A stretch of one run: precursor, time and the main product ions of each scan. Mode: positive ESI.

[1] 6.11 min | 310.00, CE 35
175.08|3 177.05|4 202.03|10 204.01|19 208.14|4 209.17|6 239.99|4 244.13|30 245.17|8 246.07|57 247.08|8 267.95|54 281.96|100

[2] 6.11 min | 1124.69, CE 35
994.53|5 995.61|6 1037.81|3 1065.65|63 1066.62|100 1096.73|3 1105.72|16 1106.66|23

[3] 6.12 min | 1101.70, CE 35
339.22|4 485.30|17 486.30|6 504.19|4 607.34|8 632.37|4 647.22|25 665.29|100 891.46|5 892.34|6 970.40|4 988.56|3 1043.56|15 1083.66|25

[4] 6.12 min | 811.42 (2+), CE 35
666.07|12 680.08|52 680.92|6 722.36|8 723.03|7 727.65|5 736.60|100 737.44|15 788.10|19 788.97|4 792.83|3 793.58|9 1065.48|7 1066.50|4 1164.53|15 1165.57|10 1221.54|6 1222.58|4

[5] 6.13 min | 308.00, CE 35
175.01|9 180.19|3 202.05|28 208.17|7 209.14|9 222.97|3 238.02|3 244.05|91 245.08|14 265.89|54 280.01|100

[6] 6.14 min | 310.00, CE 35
175.08|4 176.99|5 202.03|9 204.05|19 209.17|6 240.09|3 244.05|27 245.10|8 246.07|58 247.19|7 267.93|53 281.03|3 282.10|100

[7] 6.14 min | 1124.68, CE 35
994.55|8 995.57|6 1037.62|3 1038.73|3 1065.70|100 1066.63|83 1095.63|3 1105.64|23 1106.63|21

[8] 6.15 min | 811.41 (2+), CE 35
665.78|6 666.53|7 680.09|51 681.04|7 722.68|12 727.73|4 736.57|100 737.40|15 788.09|18 788.85|4 793.19|8 793.92|3 1065.53|8 1066.52|4 1164.53|15 1165.57|10 1221.59|7 1222.62|4

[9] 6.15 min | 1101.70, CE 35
339.16|4 485.34|14 486.44|9 504.21|3 514.26|4 607.20|8 647.28|27 665.28|100 891.56|6 892.40|4 970.65|4 1043.37|17 1083.60|27

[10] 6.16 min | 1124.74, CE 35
995.57|9 1038.79|4 1065.74|16 1066.63|100 1067.64|4 1106.05|5 1106.69|25

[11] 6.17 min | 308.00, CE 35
175.02|6 180.18|3 202.10|26 208.09|8 209.19|10 244.17|87 245.08|12 265.98|58 280.01|100

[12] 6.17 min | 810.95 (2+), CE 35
308.28|6 666.10|33 680.14|100 722.62|32 727.68|6 736.30|100 736.99|98 773.40|7 788.03|35 792.83|6 793.56|13 994.46|7 1065.49|16 1066.61|10 1164.48|32 1165.60|17 1221.69|12 1222.59|8

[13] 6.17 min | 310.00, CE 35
177.05|8 202.06|8 203.92|16 208.15|4 209.15|5 240.06|3 244.06|28 246.02|62 247.17|7 267.94|36 282.04|100 291.17|3

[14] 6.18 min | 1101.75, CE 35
339.22|5 391.40|3 485.33|20 486.32|6 504.20|5 607.28|9 647.44|31 665.22|100 891.45|6 892.22|4 970.45|6 988.49|6 1043.39|19 1073.47|6 1083.61|33

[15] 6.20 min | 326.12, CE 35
127.12|6 128.13|4 145.05|5 146.12|4 162.94|7 164.10|7 254.10|10 258.95|5 259.82|16 269.12|7 272.09|22 282.03|12 289.28|28 289.95|100 307.86|7

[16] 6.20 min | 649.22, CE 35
288.98|58 323.82|100 324.96|23 437.23|81 486.67|20 621.40|21

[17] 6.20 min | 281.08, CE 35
152.14|5 217.08|100

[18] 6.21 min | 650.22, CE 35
325.89|100 589.66|24 591.32|24

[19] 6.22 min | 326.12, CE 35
127.10|6 144.91|4 146.09|5 162.96|6 164.05|8 224.13|4 248.21|3 254.02|9 258.92|4 259.88|17 268.30|6 269.21|12 272.07|33 282.03|15 288.98|12 289.85|100 308.01|6

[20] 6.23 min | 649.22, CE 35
289.12|10 324.69|100 437.41|13 498.99|72 571.68|61 605.76|28

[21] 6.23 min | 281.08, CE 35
152.05|6 217.16|100

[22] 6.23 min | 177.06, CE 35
61.09|27 134.06|100

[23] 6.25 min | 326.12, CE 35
127.14|5 128.14|5 144.99|4 163.00|7 164.03|5 224.14|3 248.11|4 254.01|13 259.34|5 260.04|9 268.24|7 269.23|21 270.30|3 272.05|28 282.11|13 288.90|15 289.89|100 307.89|8

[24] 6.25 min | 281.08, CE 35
152.14|5 217.10|100

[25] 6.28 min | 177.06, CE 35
61.12|28 134.05|100

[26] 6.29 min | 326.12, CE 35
127.12|3 128.13|5 144.96|5 146.00|4 163.04|10 164.07|7 218.01|6 248.08|3 254.08|12 259.05|6 260.01|13 269.08|8 270.15|10 272.06|26 282.06|15 289.33|28 290.01|100 308.14|11

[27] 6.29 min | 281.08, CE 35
152.10|5 217.12|100

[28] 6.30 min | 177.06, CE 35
61.13|25 134.05|100

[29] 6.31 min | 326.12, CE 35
127.30|3 128.17|3 145.05|5 163.13|7 164.05|6 253.91|7 259.76|18 268.24|26 269.20|100 270.28|12 271.96|24 282.09|21 288.02|3 289.35|39 290.06|75 307.86|9

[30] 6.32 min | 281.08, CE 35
152.10|5 217.11|100

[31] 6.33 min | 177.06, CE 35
61.10|27 134.11|100

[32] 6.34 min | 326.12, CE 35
127.08|3 128.04|4 145.14|3 146.10|4 162.96|7 164.06|5 213.17|3 248.10|5 254.11|9 259.53|7 268.27|22 269.20|100 270.21|16 272.09|35 282.01|22 288.80|11 289.97|97 308.08|14

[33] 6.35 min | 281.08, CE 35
152.17|5 217.05|100

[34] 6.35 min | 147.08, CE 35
130.09|100

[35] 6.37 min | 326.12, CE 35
215.15|6 233.37|6 236.14|4 259.62|7 260.32|5 268.17|12 269.23|100 270.23|45 271.91|18 282.12|61 289.30|9 290.04|58 298.34|8 308.04|6 308.92|3 316.79|3

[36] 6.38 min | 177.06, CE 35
61.13|25 134.04|100

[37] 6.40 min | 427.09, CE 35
298.01|100

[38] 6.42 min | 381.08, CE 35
201.11|14 219.12|13 290.69|4 311.90|30 313.01|100 362.99|4

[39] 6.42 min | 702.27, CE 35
265.09|18 315.21|89 324.89|11 371.20|14 373.42|13 490.58|17 503.23|8 524.64|12 584.04|12 641.54|5 657.32|16 685.27|100

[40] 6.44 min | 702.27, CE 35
364.00|33 553.40|52 641.32|84 685.30|100

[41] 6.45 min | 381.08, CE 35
201.10|14 219.10|19 311.99|46 313.10|100

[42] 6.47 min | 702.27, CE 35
270.69|21 685.35|100

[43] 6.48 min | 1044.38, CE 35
485.66|75 486.46|67 834.71|100

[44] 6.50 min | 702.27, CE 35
685.25|100

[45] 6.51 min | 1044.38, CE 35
608.23|100 817.11|96

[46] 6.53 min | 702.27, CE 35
263.31|100 353.02|70 685.35|95

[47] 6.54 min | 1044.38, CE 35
422.36|100

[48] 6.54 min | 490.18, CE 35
148.03|100 309.90|7

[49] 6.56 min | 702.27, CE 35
195.38|77 315.27|100

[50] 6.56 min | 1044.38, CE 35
327.31|100 606.75|66 956.44|70

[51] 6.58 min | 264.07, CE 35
200.17|5 228.18|21 246.07|100

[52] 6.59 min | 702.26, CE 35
220.96|24 359.78|23 421.24|23 538.31|90 685.23|100

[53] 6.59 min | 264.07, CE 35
200.04|4 228.02|20 246.11|100

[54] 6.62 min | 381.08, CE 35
201.08|7 219.15|7 290.73|4 312.00|37 313.02|100

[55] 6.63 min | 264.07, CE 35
200.18|3 228.09|21 246.04|100

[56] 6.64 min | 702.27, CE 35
341.33|67 429.20|85 458.07|46 473.97|32 530.63|74 652.57|13 683.13|47 685.45|100

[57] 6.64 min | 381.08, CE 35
201.10|7 219.17|8 291.17|7 312.21|52 313.08|100

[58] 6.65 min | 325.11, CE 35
163.03|5 212.12|4 268.15|100 269.24|43 271.01|4 288.76|23 307.12|4

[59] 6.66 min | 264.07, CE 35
200.19|5 228.02|19 246.03|100

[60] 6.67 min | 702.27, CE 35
216.01|20 325.27|22 380.04|11 433.12|8 445.22|14 481.29|9 539.85|100 558.74|12 662.13|18 682.93|22 685.14|9
